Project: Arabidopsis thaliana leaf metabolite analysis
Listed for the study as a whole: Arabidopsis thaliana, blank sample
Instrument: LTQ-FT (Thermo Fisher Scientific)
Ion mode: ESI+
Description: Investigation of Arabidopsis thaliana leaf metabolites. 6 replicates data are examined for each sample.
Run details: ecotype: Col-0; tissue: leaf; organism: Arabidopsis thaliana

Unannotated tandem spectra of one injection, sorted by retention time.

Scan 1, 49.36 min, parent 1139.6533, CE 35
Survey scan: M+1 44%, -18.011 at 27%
mz=880.516; relInt=0.01 / mz=914.529; relInt=0.01 / mz=1010.569; relInt=0.05 / mz=1011.615; relInt=0.03 / mz=1053.633; relInt=0.03 /
mz=1054.666; relInt=0.03 / mz=1079.706; relInt=0.06 / mz=1080.969; relInt=0.13 / mz=1081.574; relInt=1.00 / mz=1082.600; relInt=0.72 /
mz=1083.675; relInt=0.05 / mz=1091.663; relInt=0.01 / mz=1092.812; relInt=0.02 / mz=1101.278; relInt=0.01 / mz=1109.769; relInt=0.01 /
mz=1111.653; relInt=0.04 / mz=1112.621; relInt=0.02 / mz=1119.656; relInt=0.01 / mz=1120.523; relInt=0.02 / mz=1121.597; relInt=0.47 /
mz=1122.601; relInt=0.29 / mz=1123.757; relInt=0.02

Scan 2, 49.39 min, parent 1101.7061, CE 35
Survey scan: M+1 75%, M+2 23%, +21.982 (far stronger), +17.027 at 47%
mz=339.230; relInt=0.06 / mz=485.267; relInt=0.11 / mz=486.185; relInt=0.12 / mz=514.085; relInt=0.05 / mz=607.346; relInt=0.11 /
mz=632.318; relInt=0.05 / mz=647.226; relInt=0.24 / mz=648.347; relInt=0.06 / mz=665.285; relInt=1.00 / mz=666.388; relInt=0.33 /
mz=745.167; relInt=0.03 / mz=834.445; relInt=0.04 / mz=891.406; relInt=0.05 / mz=892.455; relInt=0.11 / mz=970.281; relInt=0.03 /
mz=988.329; relInt=0.06 / mz=1043.340; relInt=0.37 / mz=1044.583; relInt=0.08 / mz=1073.423; relInt=0.05 / mz=1083.029; relInt=0.05 /
mz=1083.677; relInt=0.27 / mz=1084.705; relInt=0.14

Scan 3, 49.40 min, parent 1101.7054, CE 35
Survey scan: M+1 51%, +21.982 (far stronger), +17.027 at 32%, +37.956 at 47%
mz=339.240; relInt=0.04 / mz=391.346; relInt=0.03 / mz=485.231; relInt=0.10 / mz=486.331; relInt=0.07 / mz=504.277; relInt=0.04 /
mz=607.261; relInt=0.07 / mz=632.283; relInt=0.04 / mz=647.270; relInt=0.19 / mz=648.305; relInt=0.05 / mz=665.285; relInt=1.00 /
mz=666.346; relInt=0.15 / mz=745.338; relInt=0.04 / mz=834.531; relInt=0.04 / mz=859.418; relInt=0.03 / mz=874.653; relInt=0.03 /
mz=891.481; relInt=0.05 / mz=892.396; relInt=0.11 / mz=1043.468; relInt=0.30 / mz=1044.483; relInt=0.05 / mz=1073.599; relInt=0.03 /
mz=1083.627; relInt=0.24 / mz=1084.586; relInt=0.10

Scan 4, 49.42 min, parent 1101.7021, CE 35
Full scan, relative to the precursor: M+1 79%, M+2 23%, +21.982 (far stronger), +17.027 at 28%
mz=339.188; relInt=0.06 / mz=485.310; relInt=0.12 / mz=486.299; relInt=0.10 / mz=504.336; relInt=0.04 / mz=607.277; relInt=0.10 /
mz=608.348; relInt=0.03 / mz=632.355; relInt=0.05 / mz=647.262; relInt=0.21 / mz=648.239; relInt=0.05 / mz=665.237; relInt=1.00 /
mz=666.316; relInt=0.23 / mz=745.216; relInt=0.04 / mz=834.517; relInt=0.03 / mz=859.351; relInt=0.05 / mz=891.337; relInt=0.04 /
mz=892.348; relInt=0.14 / mz=893.352; relInt=0.02 / mz=1042.829; relInt=0.04 / mz=1043.438; relInt=0.31 / mz=1044.457; relInt=0.06 /
mz=1083.545; relInt=0.29 / mz=1084.687; relInt=0.12

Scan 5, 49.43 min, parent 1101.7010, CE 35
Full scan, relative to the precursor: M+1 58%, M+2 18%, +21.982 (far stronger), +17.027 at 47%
mz=339.140; relInt=0.04 / mz=391.185; relInt=0.03 / mz=485.291; relInt=0.12 / mz=486.243; relInt=0.09 / mz=504.207; relInt=0.04 /
mz=536.267; relInt=0.04 / mz=607.270; relInt=0.10 / mz=632.344; relInt=0.05 / mz=647.281; relInt=0.19 / mz=648.346; relInt=0.05 /
mz=665.252; relInt=1.00 / mz=666.239; relInt=0.22 / mz=745.239; relInt=0.04 / mz=834.279; relInt=0.06 / mz=859.499; relInt=0.03 /
mz=891.299; relInt=0.05 / mz=892.367; relInt=0.13 / mz=1043.440; relInt=0.34 / mz=1044.616; relInt=0.08 / mz=1082.591; relInt=0.04 /
mz=1083.526; relInt=0.21 / mz=1084.505; relInt=0.09

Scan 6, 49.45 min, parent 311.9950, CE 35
mz=177.052; relInt=0.10 / mz=202.015; relInt=0.07 / mz=204.009; relInt=0.38 / mz=205.031; relInt=0.06 / mz=206.007; relInt=0.08 /
mz=209.184; relInt=0.09 / mz=210.122; relInt=0.10 / mz=211.186; relInt=0.11 / mz=242.037; relInt=0.06 / mz=244.032; relInt=0.21 /
mz=245.032; relInt=0.15 / mz=246.025; relInt=1.00 / mz=247.073; relInt=0.42 / mz=248.030; relInt=0.35 / mz=249.123; relInt=0.07 /
mz=267.934; relInt=0.24 / mz=269.076; relInt=0.24 / mz=269.997; relInt=0.47 / mz=282.002; relInt=0.56 / mz=283.031; relInt=0.33 /
mz=284.007; relInt=0.97 / mz=285.119; relInt=0.13

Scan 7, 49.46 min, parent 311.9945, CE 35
mz=177.088; relInt=0.11 / mz=201.995; relInt=0.10 / mz=204.025; relInt=0.36 / mz=205.210; relInt=0.09 / mz=206.115; relInt=0.12 /
mz=208.063; relInt=0.07 / mz=209.127; relInt=0.10 / mz=210.094; relInt=0.09 / mz=211.087; relInt=0.09 / mz=244.032; relInt=0.23 /
mz=245.057; relInt=0.15 / mz=246.039; relInt=1.00 / mz=247.031; relInt=0.45 / mz=247.993; relInt=0.35 / mz=249.020; relInt=0.10 /
mz=267.952; relInt=0.22 / mz=268.948; relInt=0.19 / mz=270.028; relInt=0.60 / mz=282.018; relInt=0.66 / mz=283.083; relInt=0.38 /
mz=284.024; relInt=0.91 / mz=285.100; relInt=0.14

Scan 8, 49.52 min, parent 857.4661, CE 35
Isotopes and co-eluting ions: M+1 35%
mz=315.273; relInt=0.02 / mz=505.285; relInt=0.43 / mz=506.378; relInt=0.10 / mz=533.290; relInt=0.86 / mz=534.368; relInt=0.22 /
mz=535.412; relInt=0.02 / mz=565.221; relInt=1.00 / mz=566.323; relInt=0.24 / mz=593.319; relInt=0.02 / mz=613.289; relInt=0.03 /
mz=645.245; relInt=0.07 / mz=646.068; relInt=0.03 / mz=677.279; relInt=0.02 / mz=695.515; relInt=0.04 / mz=696.340; relInt=0.02 /
mz=797.460; relInt=0.28 / mz=798.544; relInt=0.13 / mz=799.452; relInt=0.03 / mz=837.281; relInt=0.06 / mz=838.300; relInt=0.08 /
mz=839.299; relInt=0.01 / mz=840.312; relInt=0.03

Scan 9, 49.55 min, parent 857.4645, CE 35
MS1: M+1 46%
mz=315.184; relInt=0.02 / mz=343.240; relInt=0.01 / mz=347.252; relInt=0.01 / mz=348.366; relInt=0.01 / mz=505.209; relInt=0.39 /
mz=506.207; relInt=0.09 / mz=533.253; relInt=0.87 / mz=534.268; relInt=0.25 / mz=565.232; relInt=1.00 / mz=566.230; relInt=0.23 /
mz=593.387; relInt=0.03 / mz=645.250; relInt=0.03 / mz=646.323; relInt=0.01 / mz=676.837; relInt=0.01 / mz=695.465; relInt=0.04 /
mz=696.488; relInt=0.02 / mz=797.437; relInt=0.26 / mz=798.441; relInt=0.13 / mz=799.376; relInt=0.01 / mz=837.570; relInt=0.09 /
mz=838.443; relInt=0.08 / mz=840.325; relInt=0.03

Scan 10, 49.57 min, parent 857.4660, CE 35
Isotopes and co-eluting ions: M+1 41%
mz=347.150; relInt=0.02 / mz=505.176; relInt=0.35 / mz=506.336; relInt=0.09 / mz=533.267; relInt=0.77 / mz=534.245; relInt=0.21 /
mz=535.422; relInt=0.01 / mz=565.256; relInt=1.00 / mz=566.249; relInt=0.20 / mz=567.278; relInt=0.01 / mz=645.066; relInt=0.03 /
mz=677.001; relInt=0.01 / mz=695.365; relInt=0.04 / mz=696.460; relInt=0.01 / mz=797.471; relInt=0.25 / mz=798.494; relInt=0.12 /
mz=799.534; relInt=0.02 / mz=825.292; relInt=0.01 / mz=837.537; relInt=0.06 / mz=838.686; relInt=0.05 / mz=839.434; relInt=0.02 /
mz=840.507; relInt=0.01

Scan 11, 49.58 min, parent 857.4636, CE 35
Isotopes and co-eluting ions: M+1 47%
mz=347.185; relInt=0.02 / mz=371.146; relInt=0.01 / mz=505.211; relInt=0.33 / mz=506.375; relInt=0.10 / mz=533.317; relInt=0.93 /
mz=534.271; relInt=0.19 / mz=535.206; relInt=0.01 / mz=565.205; relInt=1.00 / mz=566.309; relInt=0.23 / mz=567.402; relInt=0.01 /
mz=593.371; relInt=0.03 / mz=645.061; relInt=0.03 / mz=677.197; relInt=0.01 / mz=695.408; relInt=0.04 / mz=696.442; relInt=0.04 /
mz=797.447; relInt=0.34 / mz=798.455; relInt=0.16 / mz=799.452; relInt=0.01 / mz=837.646; relInt=0.05 / mz=838.574; relInt=0.03 /
mz=840.549; relInt=0.01

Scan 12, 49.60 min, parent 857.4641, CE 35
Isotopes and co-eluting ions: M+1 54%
mz=315.364; relInt=0.01 / mz=343.261; relInt=0.02 / mz=347.157; relInt=0.02 / mz=505.291; relInt=0.36 / mz=506.204; relInt=0.08 /
mz=533.224; relInt=0.92 / mz=534.310; relInt=0.21 / mz=565.185; relInt=1.00 / mz=566.185; relInt=0.31 / mz=567.192; relInt=0.01 /
mz=645.178; relInt=0.02 / mz=677.313; relInt=0.02 / mz=695.430; relInt=0.05 / mz=696.503; relInt=0.02 / mz=797.438; relInt=0.33 /
mz=798.419; relInt=0.12 / mz=799.432; relInt=0.02 / mz=837.009; relInt=0.02 / mz=837.672; relInt=0.09 / mz=838.440; relInt=0.02 /
mz=839.525; relInt=0.02 / mz=840.416; relInt=0.02

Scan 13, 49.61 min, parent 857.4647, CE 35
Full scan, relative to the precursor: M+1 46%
mz=315.354; relInt=0.01 / mz=347.203; relInt=0.03 / mz=437.664; relInt=0.02 / mz=505.296; relInt=0.37 / mz=506.271; relInt=0.09 /
mz=533.260; relInt=0.93 / mz=534.356; relInt=0.21 / mz=565.223; relInt=1.00 / mz=566.238; relInt=0.22 / mz=567.023; relInt=0.01 /
mz=645.215; relInt=0.03 / mz=646.173; relInt=0.01 / mz=677.647; relInt=0.01 / mz=695.404; relInt=0.03 / mz=696.445; relInt=0.02 /
mz=797.417; relInt=0.27 / mz=798.473; relInt=0.12 / mz=799.365; relInt=0.01 / mz=837.603; relInt=0.09 / mz=838.695; relInt=0.03 /
mz=839.669; relInt=0.02 / mz=840.406; relInt=0.03

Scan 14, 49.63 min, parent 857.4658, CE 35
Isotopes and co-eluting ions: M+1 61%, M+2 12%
mz=347.309; relInt=0.02 / mz=505.259; relInt=0.38 / mz=506.282; relInt=0.07 / mz=533.302; relInt=0.84 / mz=534.242; relInt=0.19 /
mz=535.195; relInt=0.02 / mz=565.212; relInt=1.00 / mz=566.265; relInt=0.23 / mz=567.410; relInt=0.02 / mz=593.187; relInt=0.01 /
mz=645.224; relInt=0.03 / mz=646.273; relInt=0.01 / mz=677.280; relInt=0.01 / mz=695.480; relInt=0.04 / mz=797.462; relInt=0.29 /
mz=798.463; relInt=0.13 / mz=799.578; relInt=0.02 / mz=837.274; relInt=0.06 / mz=838.119; relInt=0.04 / mz=838.879; relInt=0.02 /
mz=840.286; relInt=0.02

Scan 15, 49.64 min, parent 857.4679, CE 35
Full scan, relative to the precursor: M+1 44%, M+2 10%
mz=347.325; relInt=0.02 / mz=437.369; relInt=0.01 / mz=505.269; relInt=0.33 / mz=506.335; relInt=0.08 / mz=533.288; relInt=0.85 /
mz=534.371; relInt=0.20 / mz=565.199; relInt=1.00 / mz=566.265; relInt=0.23 / mz=567.287; relInt=0.01 / mz=593.395; relInt=0.01 /
mz=645.260; relInt=0.03 / mz=646.441; relInt=0.01 / mz=676.697; relInt=0.01 / mz=695.419; relInt=0.04 / mz=696.528; relInt=0.02 /
mz=797.391; relInt=0.28 / mz=798.429; relInt=0.14 / mz=837.365; relInt=0.05 / mz=838.089; relInt=0.07 / mz=839.100; relInt=0.02 /
mz=840.415; relInt=0.02

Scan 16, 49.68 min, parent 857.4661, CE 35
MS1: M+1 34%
mz=347.253; relInt=0.02 / mz=403.245; relInt=0.01 / mz=505.245; relInt=0.30 / mz=506.301; relInt=0.09 / mz=533.246; relInt=0.75 /
mz=534.196; relInt=0.20 / mz=535.367; relInt=0.02 / mz=565.226; relInt=1.00 / mz=566.274; relInt=0.24 / mz=567.414; relInt=0.02 /
mz=645.161; relInt=0.04 / mz=677.261; relInt=0.02 / mz=694.870; relInt=0.01 / mz=695.545; relInt=0.02 / mz=797.476; relInt=0.26 /
mz=798.565; relInt=0.11 / mz=799.584; relInt=0.02 / mz=835.033; relInt=0.01 / mz=837.340; relInt=0.08 / mz=838.161; relInt=0.16 /
mz=839.085; relInt=0.06 / mz=840.370; relInt=0.04

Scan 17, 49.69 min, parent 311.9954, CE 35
mz=177.105; relInt=0.13 / mz=202.016; relInt=0.08 / mz=203.983; relInt=0.40 / mz=205.064; relInt=0.10 / mz=206.077; relInt=0.09 /
mz=208.165; relInt=0.08 / mz=209.117; relInt=0.11 / mz=210.135; relInt=0.10 / mz=211.100; relInt=0.11 / mz=244.030; relInt=0.21 /
mz=245.074; relInt=0.16 / mz=246.041; relInt=1.00 / mz=247.101; relInt=0.44 / mz=248.077; relInt=0.36 / mz=249.141; relInt=0.11 /
mz=267.952; relInt=0.24 / mz=269.000; relInt=0.22 / mz=269.925; relInt=0.60 / mz=281.979; relInt=0.56 / mz=283.015; relInt=0.37 /
mz=283.929; relInt=0.97 / mz=285.043; relInt=0.14

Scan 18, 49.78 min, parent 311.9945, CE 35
mz=177.103; relInt=0.08 / mz=202.087; relInt=0.06 / mz=204.022; relInt=0.29 / mz=205.169; relInt=0.09 / mz=206.123; relInt=0.09 /
mz=209.092; relInt=0.07 / mz=210.048; relInt=0.10 / mz=211.055; relInt=0.10 / mz=244.021; relInt=0.12 / mz=245.192; relInt=0.18 /
mz=246.158; relInt=0.79 / mz=247.050; relInt=0.48 / mz=248.149; relInt=0.40 / mz=249.144; relInt=0.10 / mz=267.911; relInt=0.16 /
mz=268.880; relInt=0.18 / mz=269.897; relInt=0.67 / mz=270.908; relInt=0.07 / mz=282.002; relInt=0.32 / mz=283.093; relInt=0.43 /
mz=284.018; relInt=1.00 / mz=285.140; relInt=0.12

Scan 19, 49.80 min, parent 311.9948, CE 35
mz=177.146; relInt=0.10 / mz=201.984; relInt=0.11 / mz=204.006; relInt=0.31 / mz=205.016; relInt=0.06 / mz=206.072; relInt=0.07 /
mz=208.065; relInt=0.07 / mz=209.071; relInt=0.12 / mz=210.132; relInt=0.08 / mz=211.118; relInt=0.12 / mz=244.066; relInt=0.24 /
mz=245.062; relInt=0.12 / mz=246.039; relInt=1.00 / mz=247.057; relInt=0.42 / mz=248.045; relInt=0.31 / mz=249.096; relInt=0.07 /
mz=267.889; relInt=0.21 / mz=268.964; relInt=0.18 / mz=269.977; relInt=0.50 / mz=281.946; relInt=0.71 / mz=283.024; relInt=0.31 /
mz=284.030; relInt=0.85 / mz=285.042; relInt=0.11

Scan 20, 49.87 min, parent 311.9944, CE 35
mz=177.003; relInt=0.13 / mz=201.902; relInt=0.06 / mz=204.007; relInt=0.35 / mz=204.998; relInt=0.07 / mz=206.086; relInt=0.13 /
mz=208.180; relInt=0.06 / mz=209.146; relInt=0.12 / mz=210.129; relInt=0.14 / mz=211.172; relInt=0.12 / mz=244.016; relInt=0.20 /
mz=245.080; relInt=0.19 / mz=246.089; relInt=1.00 / mz=247.066; relInt=0.39 / mz=248.083; relInt=0.40 / mz=249.048; relInt=0.10 /
mz=267.981; relInt=0.20 / mz=268.945; relInt=0.19 / mz=269.925; relInt=0.59 / mz=281.938; relInt=0.60 / mz=283.031; relInt=0.39 /
mz=284.005; relInt=0.93 / mz=285.008; relInt=0.11

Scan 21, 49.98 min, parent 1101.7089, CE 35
mz=339.262; relInt=0.06 / mz=485.311; relInt=0.14 / mz=486.355; relInt=0.10 / mz=504.382; relInt=0.04 / mz=536.224; relInt=0.03 /
mz=607.296; relInt=0.08 / mz=632.350; relInt=0.05 / mz=647.267; relInt=0.22 / mz=648.256; relInt=0.06 / mz=665.203; relInt=1.00 /
mz=666.367; relInt=0.29 / mz=745.297; relInt=0.03 / mz=746.447; relInt=0.03 / mz=834.429; relInt=0.03 / mz=859.193; relInt=0.06 /
mz=874.062; relInt=0.03 / mz=891.420; relInt=0.08 / mz=892.440; relInt=0.15 / mz=1043.460; relInt=0.35 / mz=1044.565; relInt=0.07 /
mz=1083.600; relInt=0.22 / mz=1084.640; relInt=0.08

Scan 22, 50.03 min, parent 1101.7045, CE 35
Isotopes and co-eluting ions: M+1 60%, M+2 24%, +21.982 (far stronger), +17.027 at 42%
mz=339.126; relInt=0.07 / mz=485.318; relInt=0.16 / mz=486.252; relInt=0.11 / mz=504.114; relInt=0.04 / mz=535.999; relInt=0.02 /
mz=607.269; relInt=0.09 / mz=632.288; relInt=0.04 / mz=647.269; relInt=0.22 / mz=648.297; relInt=0.06 / mz=665.257; relInt=1.00 /
mz=666.315; relInt=0.25 / mz=712.306; relInt=0.02 / mz=745.277; relInt=0.04 / mz=834.326; relInt=0.06 / mz=859.374; relInt=0.04 /
mz=891.326; relInt=0.07 / mz=892.386; relInt=0.15 / mz=988.593; relInt=0.02 / mz=1043.443; relInt=0.38 / mz=1044.453; relInt=0.06 /
mz=1083.594; relInt=0.25 / mz=1084.634; relInt=0.10

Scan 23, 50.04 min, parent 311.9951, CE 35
mz=177.052; relInt=0.11 / mz=202.087; relInt=0.06 / mz=204.013; relInt=0.34 / mz=205.044; relInt=0.08 / mz=206.090; relInt=0.12 /
mz=208.044; relInt=0.07 / mz=209.036; relInt=0.09 / mz=210.080; relInt=0.13 / mz=211.207; relInt=0.07 / mz=244.057; relInt=0.11 /
mz=245.021; relInt=0.17 / mz=246.045; relInt=0.89 / mz=247.091; relInt=0.45 / mz=248.021; relInt=0.38 / mz=249.012; relInt=0.10 /
mz=267.867; relInt=0.18 / mz=268.900; relInt=0.19 / mz=269.915; relInt=0.68 / mz=281.983; relInt=0.35 / mz=283.016; relInt=0.35 /
mz=283.988; relInt=1.00 / mz=285.096; relInt=0.12

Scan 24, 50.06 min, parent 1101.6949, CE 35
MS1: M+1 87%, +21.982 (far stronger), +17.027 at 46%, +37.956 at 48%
mz=339.090; relInt=0.05 / mz=391.299; relInt=0.03 / mz=485.260; relInt=0.12 / mz=486.180; relInt=0.11 / mz=504.281; relInt=0.03 /
mz=598.288; relInt=0.04 / mz=607.341; relInt=0.08 / mz=632.492; relInt=0.04 / mz=647.192; relInt=0.17 / mz=648.273; relInt=0.05 /
mz=665.257; relInt=1.00 / mz=666.297; relInt=0.20 / mz=745.253; relInt=0.04 / mz=834.278; relInt=0.04 / mz=859.241; relInt=0.04 /
mz=891.438; relInt=0.05 / mz=892.339; relInt=0.13 / mz=1043.365; relInt=0.28 / mz=1044.420; relInt=0.06 / mz=1063.768; relInt=0.03 /
mz=1083.497; relInt=0.27 / mz=1084.654; relInt=0.09

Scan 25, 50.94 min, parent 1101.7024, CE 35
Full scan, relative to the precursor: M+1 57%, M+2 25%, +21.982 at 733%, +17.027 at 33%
mz=339.150; relInt=0.05 / mz=391.213; relInt=0.03 / mz=485.324; relInt=0.12 / mz=486.374; relInt=0.10 / mz=504.180; relInt=0.04 /
mz=536.301; relInt=0.03 / mz=607.308; relInt=0.08 / mz=632.479; relInt=0.04 / mz=647.275; relInt=0.21 / mz=648.311; relInt=0.05 /
mz=665.259; relInt=1.00 / mz=666.326; relInt=0.22 / mz=745.360; relInt=0.04 / mz=834.325; relInt=0.05 / mz=859.326; relInt=0.04 /
mz=891.411; relInt=0.05 / mz=892.349; relInt=0.15 / mz=988.476; relInt=0.02 / mz=1043.456; relInt=0.33 / mz=1044.443; relInt=0.05 /
mz=1083.602; relInt=0.27 / mz=1084.624; relInt=0.08

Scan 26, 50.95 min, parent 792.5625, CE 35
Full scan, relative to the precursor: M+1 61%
mz=333.203; relInt=0.02 / mz=335.357; relInt=0.08 / mz=337.279; relInt=0.03 / mz=489.313; relInt=0.02 / mz=491.072; relInt=0.01 /
mz=503.385; relInt=0.02 / mz=517.413; relInt=0.01 / mz=521.463; relInt=0.02 / mz=529.497; relInt=0.02 / mz=531.359; relInt=0.01 /
mz=539.376; relInt=0.02 / mz=543.347; relInt=0.02 / mz=595.430; relInt=0.14 / mz=613.461; relInt=1.00 / mz=739.477; relInt=0.01 /
mz=757.451; relInt=0.03

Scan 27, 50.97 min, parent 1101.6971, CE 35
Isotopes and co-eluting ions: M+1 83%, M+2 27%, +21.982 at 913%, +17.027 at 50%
mz=339.103; relInt=0.06 / mz=485.286; relInt=0.14 / mz=486.188; relInt=0.09 / mz=504.306; relInt=0.05 / mz=536.302; relInt=0.04 /
mz=607.175; relInt=0.10 / mz=632.325; relInt=0.04 / mz=647.205; relInt=0.19 / mz=648.337; relInt=0.07 / mz=665.260; relInt=1.00 /
mz=666.312; relInt=0.20 / mz=745.456; relInt=0.03 / mz=834.370; relInt=0.05 / mz=859.392; relInt=0.04 / mz=891.573; relInt=0.05 /
mz=892.367; relInt=0.11 / mz=988.543; relInt=0.04 / mz=1043.464; relInt=0.35 / mz=1044.562; relInt=0.06 / mz=1082.991; relInt=0.04 /
mz=1083.613; relInt=0.21 / mz=1084.698; relInt=0.11

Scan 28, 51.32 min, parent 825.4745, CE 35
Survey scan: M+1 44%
mz=533.307; relInt=1.00 / mz=534.267; relInt=0.23 / mz=663.404; relInt=0.01

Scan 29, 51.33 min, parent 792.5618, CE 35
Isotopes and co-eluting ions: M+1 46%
mz=333.276; relInt=0.03 / mz=335.313; relInt=0.06 / mz=337.308; relInt=0.03 / mz=489.379; relInt=0.01 / mz=503.427; relInt=0.02 /
mz=517.495; relInt=0.01 / mz=521.384; relInt=0.02 / mz=529.510; relInt=0.01 / mz=531.351; relInt=0.01 / mz=539.468; relInt=0.01 /
mz=543.366; relInt=0.02 / mz=595.495; relInt=0.16 / mz=613.413; relInt=1.00 / mz=757.438; relInt=0.05 / mz=775.111; relInt=0.01

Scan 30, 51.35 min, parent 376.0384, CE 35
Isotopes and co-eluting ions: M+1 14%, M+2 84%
mz=307.952; relInt=1.00 / mz=308.936; relInt=0.13
